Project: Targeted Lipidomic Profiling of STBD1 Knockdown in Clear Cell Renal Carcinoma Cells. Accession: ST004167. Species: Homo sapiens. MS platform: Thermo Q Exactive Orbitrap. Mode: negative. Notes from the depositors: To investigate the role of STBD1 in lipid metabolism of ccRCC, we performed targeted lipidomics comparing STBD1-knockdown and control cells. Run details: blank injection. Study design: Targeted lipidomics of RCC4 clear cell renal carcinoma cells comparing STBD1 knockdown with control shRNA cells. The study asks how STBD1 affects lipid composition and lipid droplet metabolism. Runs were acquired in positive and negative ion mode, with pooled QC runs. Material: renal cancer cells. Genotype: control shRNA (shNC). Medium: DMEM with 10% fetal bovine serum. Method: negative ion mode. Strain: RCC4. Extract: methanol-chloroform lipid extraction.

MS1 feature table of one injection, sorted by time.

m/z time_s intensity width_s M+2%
540.751 1199 3.5e4 173 -
224.880 1199 1.6e4 54 -
518.824 1199 1.6e4 33 -
537.156 1199 1.5e4 80 -
446.906 1199 1.3e4 16 -
290.856 1201 2.6e4 219 -
529.869 1201 1.2e4 16 -
458.130 1201 1.2e4 14 -
285.171 1201 1.1e4 9 -
616.770 1202 3.1e4 119 -
535.159 1202 1.4e4 106 -
368.872 1202 1.3e4 29 -
495.850 1202 1.1e4 19 -
228.903 1204 5.1e4 218 -
616.224 1204 2.2e4 104 -
285.244 1204 1.2e4 14 -
576.782 1204 1.1e4 16 -
482.792 1206 5.1e4 201 -
620.764 1206 2.7e4 70 -
643.789 1206 1.7e4 133 -
289.130 1206 1.4e4 42 -
213.055 1206 1.2e4 24 -
509.811 1207 2.3e4 30 -
507.814 1207 2.2e4 62 -
451.853 1207 2.2e4 88 -
213.015 1207 1.9e4 59 -
375.910 1207 1.4e4 19 -
497.785 1207 1.3e4 11 -
253.784 1207 1.2e4 52 -
313.202 1207 1.2e4 24 -
487.819 1207 1.1e4 19 -
492.821 1209 6.2e4 214 -
223.886 1209 4.0e4 54 -
449.856 1209 3.5e4 96 -
503.141 1209 2.8e4 35 -
438.064 1209 2.5e4 39 -
254.001 1209 1.6e4 13 -
325.907 1209 1.6e4 29 -
558.812 1210 6.7e4 211 -
585.831 1210 3.1e4 54 -
396.961 1210 2.8e4 51 -
215.165 1210 2.4e4 41 -
386.932 1210 2.1e4 57 -
383.865 1210 2.0e4 122 -
398.958 1210 1.9e4 32 -
317.966 1210 1.8e4 107 -
508.795 1210 1.7e4 33 -
239.092 1210 1.6e4 28 -
645.786 1210 1.4e4 102 -
779.763 1210 1.2e4 27 -
227.925 1210 1.1e4 27 -
560.809 1212 6.3e4 106 -
544.185 1212 6.2e4 65 -
484.163 1212 2.4e4 40 -
506.131 1212 2.1e4 54 -
734.683 1212 1.9e4 13 -
678.723 1212 1.8e4 71 -
491.115 1212 1.5e4 115 -
296.891 1213 1.2e5 221 -
432.866 1213 1.2e5 218 -
364.878 1213 9.8e4 218 -
298.888 1213 8.2e4 218 -
490.824 1213 7.2e4 214 -
518.143 1213 6.7e4 128 -
534.156 1213 4.9e4 104 -
326.221 1213 4.7e4 282 -
548.783 1213 4.1e4 106 -
595.860 1213 3.6e4 70 -
454.135 1213 3.1e4 66 -
412.808 1213 2.9e4 163 -
562.806 1213 2.7e4 32 -
630.793 1213 2.5e4 46 -
575.801 1213 2.5e4 49 -
505.137 1213 2.4e4 21 -
822.728 1213 2.2e4 13 -
426.830 1213 2.1e4 29 -
446.095 1213 2.0e4 44 -
356.911 1213 2.0e4 32 -
756.738 1213 1.9e4 30 -
618.221 1213 1.7e4 17 -
711.776 1213 1.7e4 49 -
359.208 1213 1.6e4 80 -
269.140 1213 1.6e4 83 -
501.855 1213 1.5e4 13 -
556.872 1213 1.5e4 30 -
586.811 1213 1.4e4 40 -
325.203 1213 1.3e4 9 -
249.099 1213 1.2e4 16 -
568.840 1215 1.1e5 86 -
570.837 1215 8.1e4 60 -
626.799 1215 6.6e4 52 -
550.780 1215 5.9e4 197 -
618.767 1215 5.0e4 67 -
204.940 1215 4.8e4 122 -
754.742 1215 2.9e4 60 -
676.726 1215 2.8e4 73 -
381.868 1215 2.7e4 122 -
688.751 1215 2.6e4 19 -
752.744 1215 2.5e4 40 -
744.713 1215 2.4e4 13 -
587.827 1215 2.3e4 22 -
494.818 1215 2.3e4 57 -
519.840 1215 2.1e4 117 -
393.894 1215 1.9e4 71 -
567.770 1215 1.8e4 57 -
742.715 1215 1.6e4 12 -
557.740 1215 1.3e4 11 -
265.839 1215 1.1e4 32 -
229.920 1217 1.3e5 104 -
221.889 1217 1.0e5 115 -
502.138 1217 9.6e4 112 -
231.917 1217 9.1e4 107 -
434.862 1217 7.6e4 218 -
536.153 1217 5.4e4 99 -
482.166 1217 5.0e4 70 -
546.182 1217 4.2e4 71 -
418.041 1217 4.1e4 79 -
480.795 1217 3.9e4 179 -
552.777 1217 3.2e4 46 -
216.934 1217 3.1e4 63 -
436.067 1217 3.1e4 63 -
488.884 1217 2.7e4 29 -
674.728 1217 2.2e4 52 -
812.701 1217 1.5e4 44 -
382.284 1217 1.4e4 11 -
576.783 1217 1.2e4 8 -
504.135 1218 7.0e4 101 -
299.866 1218 6.4e4 152 -
256.777 1218 3.4e4 114 -
207.139 1218 2.8e4 208 -
219.878 1218 2.3e4 21 -
222.969 1218 2.3e4 19 -
249.789 1218 2.2e4 16 -
417.833 1218 1.4e4 13 -
635.757 1218 1.4e4 21 -
308.909 1218 1.4e4 30 -
362.167 1218 1.4e4 19 -
516.189 1218 1.3e4 29 -
654.798 1218 1.3e4 11 -
215.868 1220 9.0e4 99 -
502.850 1220 7.5e4 216 -
297.869 1220 6.9e4 13 -
217.865 1220 5.9e4 79 -
391.897 1220 4.8e4 158 -
323.910 1220 4.6e4 107 -
420.038 1220 3.4e4 16 -
493.853 1220 3.1e4 36 -
415.837 1220 2.1e4 14 -
233.914 1220 2.0e4 96 -
373.223 1220 2.0e4 27 -
333.136 1220 1.9e4 81 -
343.249 1220 1.9e4 27 -
377.273 1220 1.6e4 10 -
352.909 1220 1.6e4 55 -
210.842 1220 1.5e4 11 -
255.124 1220 1.4e4 71 -
277.145 1220 1.3e4 25 -
329.234 1220 1.3e4 30 -
527.872 1221 5.1e4 79 -
686.755 1221 4.2e4 89 -
429.860 1221 4.0e4 51 -
517.843 1221 3.7e4 22 -
254.780 1221 2.9e4 32 -
653.817 1221 2.3e4 13 -
721.804 1221 2.3e4 21 -
427.862 1221 2.2e4 14 -
698.781 1221 2.1e4 40 -
221.878 1221 2.0e4 10 -
516.827 1221 1.9e4 18 -
504.847 1221 1.5e4 44 -
551.811 1221 1.2e4 16 -
210.077 1221 1.2e4 33 -
249.970 1223 9.2e4 26 -
261.893 1223 6.8e4 13 -
628.796 1223 5.8e4 78 -
357.878 1223 5.1e4 19 -
219.845 1223 5.0e4 10 -
307.898 1223 4.7e4 10 -
425.866 1223 4.3e4 13 -
257.819 1223 4.2e4 10 -
221.842 1223 4.1e4 8 -
459.885 1223 4.1e4 96 -
309.895 1223 3.6e4 14 -
255.822 1223 2.9e4 19 -
208.065 1223 2.9e4 13 -
227.894 1223 2.6e4 32 -
359.876 1223 1.9e4 16 -
619.799 1223 1.8e4 16 -
483.824 1223 1.6e4 52 -
857.780 1223 1.5e4 11 -
500.853 1225 1.3e5 216 -
238.932 1225 1.3e5 123 -
704.815 1225 1.0e5 22 -
248.987 1225 8.3e4 30 -
638.825 1225 7.3e4 35 -
503.882 1225 6.1e4 19 -
696.783 1225 5.2e4 54 -
299.919 1225 5.0e4 26 -
694.786 1225 4.6e4 48 -
222.878 1225 3.9e4 57 -
